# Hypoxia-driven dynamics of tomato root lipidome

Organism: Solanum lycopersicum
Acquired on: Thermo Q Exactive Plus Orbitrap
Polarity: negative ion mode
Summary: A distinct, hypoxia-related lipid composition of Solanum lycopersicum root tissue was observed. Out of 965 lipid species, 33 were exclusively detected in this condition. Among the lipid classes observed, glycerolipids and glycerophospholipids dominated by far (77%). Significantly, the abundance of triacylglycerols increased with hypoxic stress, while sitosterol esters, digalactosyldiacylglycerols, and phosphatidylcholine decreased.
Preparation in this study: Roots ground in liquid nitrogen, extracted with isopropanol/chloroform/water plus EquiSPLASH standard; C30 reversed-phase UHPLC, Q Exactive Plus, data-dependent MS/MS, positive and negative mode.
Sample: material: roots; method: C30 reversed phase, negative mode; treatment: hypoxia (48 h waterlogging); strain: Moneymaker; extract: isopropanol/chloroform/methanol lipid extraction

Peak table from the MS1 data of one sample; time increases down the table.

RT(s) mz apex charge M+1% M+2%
854 529.5313 2.2e5 1 35 9
856 113.9875 4.5e5 - - -
856 642.5200 2.1e5 - - -
856 600.5212 1.1e5 1 33 -
856 687.5220 4.9e4 - - -
857 146.9224 3.2e5 - - -
857 987.6264 2.4e5 1 55 19
857 812.5452 1.6e5 1 60 17
859 117.9350 4.6e5 - - -
859 786.5734 1.1e5 1 53 -
861 121.0282 2.7e5 - - -
861 697.4818 1.4e5 1 42 16
861 342.8551 1.3e5 - - -
861 226.9781 1.2e5 - - -
861 341.8574 1.1e5 - - -
861 580.4950 1.0e5 1 35 -
861 437.2059 7.4e4 - - -
861 718.4754 6.5e4 - - -
861 180.9725 6.1e4 - - -
861 158.9676 5.7e4 - - -
861 193.9307 5.5e4 - - -
861 407.1688 5.5e4 - - -
862 189.9204 2.8e5 - - -
862 142.9278 2.0e5 - - -
862 101.9323 2.0e5 - - -
862 145.9301 1.6e5 - - -
862 861.5500 1.5e5 - - -
862 112.9883 1.4e5 - - -
862 597.1887 1.2e5 1 51 -
862 130.9277 1.1e5 - - -
862 127.0388 1.0e5 - - -
862 807.5302 1.0e5 1 44 -
862 258.9008 9.8e4 - - -
862 160.9782 9.5e4 - - -
862 173.9253 9.0e4 - - -
862 643.1787 8.7e4 1 45 -
862 551.1987 7.9e4 - - -
862 156.8938 6.8e4 - - -
862 160.8917 6.6e4 - - -
862 159.8929 6.3e4 - - -
862 160.9173 6.0e4 - - -
862 112.9977 5.8e4 - - -
862 206.8828 5.4e4 - - -
862 200.8582 5.3e4 - - -
862 889.6415 5.2e4 1 69 -
862 102.9305 5.0e4 - - -
862 213.9103 5.0e4 - - -
864 212.9104 4.3e5 - - -
864 112.9447 1.3e5 - - -
864 796.5981 8.7e4 - - -
864 101.9227 4.9e4 - - -
867 862.5530 9.3e4 - - -
868 598.5053 9.2e4 1 45 -
871 676.4928 6.4e4 - - -
872 134.8934 2.0e5 - - -
872 216.8533 1.6e5 - - -
873 781.5728 9.4e4 1 57 -
873 815.4360 9.2e4 1 34 -
873 862.4393 9.0e4 - - -
873 136.8905 6.9e4 - - -
874 854.5923 1.5e5 1 51 -
875 218.8774 9.2e4 - - -
875 715.1412 6.3e4 - - -
875 112.9785 5.9e4 - - -
875 863.4378 1.6e5 1 52 22
875 814.4341 1.5e5 - - -
875 178.6283 5.3e4 - - -
876 713.8906 7.6e4 1 45 -
876 782.4967 5.8e4 1 44 -
877 165.0399 8.3e4 - - -
878 239.0595 5.5e4 - - -
880 112.9464 6.9e4 - - -
881 116.9195 4.2e5 - - -
881 113.0231 1.6e5 - - -
881 778.5609 9.0e4 1 44 -
882 112.9801 1.0e5 - - -
885 702.5082 9.6e4 1 45 19
885 773.5343 4.4e5 1 46 14
886 121.0282 2.4e5 - - -
886 819.5858 2.1e5 - - -
887 965.5061 5.7e4 1 64 -
888 113.9875 3.3e5 - - -
888 216.8533 1.5e5 - - -
889 861.5503 4.3e5 1 47 15
889 117.9350 3.0e5 - - -
890 112.9801 1.2e5 - - -
891 800.5453 4.0e5 1 48 -
892 248.9604 6.8e4 - - -
895 566.4792 2.2e5 1 45 9
895 811.5584 6.5e4 - - -
895 854.5922 5.8e4 1 60 -
897 849.5501 4.6e5 1 50 18
897 117.9350 4.1e5 - - -
897 987.6264 1.8e5 1 54 16
898 804.5768 8.3e4 1 58 -
903 708.5461 1.8e5 - - -
903 443.3533 5.5e4 - - -
904 786.5295 4.9e5 1 50 13
906 837.5738 1.4e5 1 67 15
906 697.4818 7.0e4 1 51 -
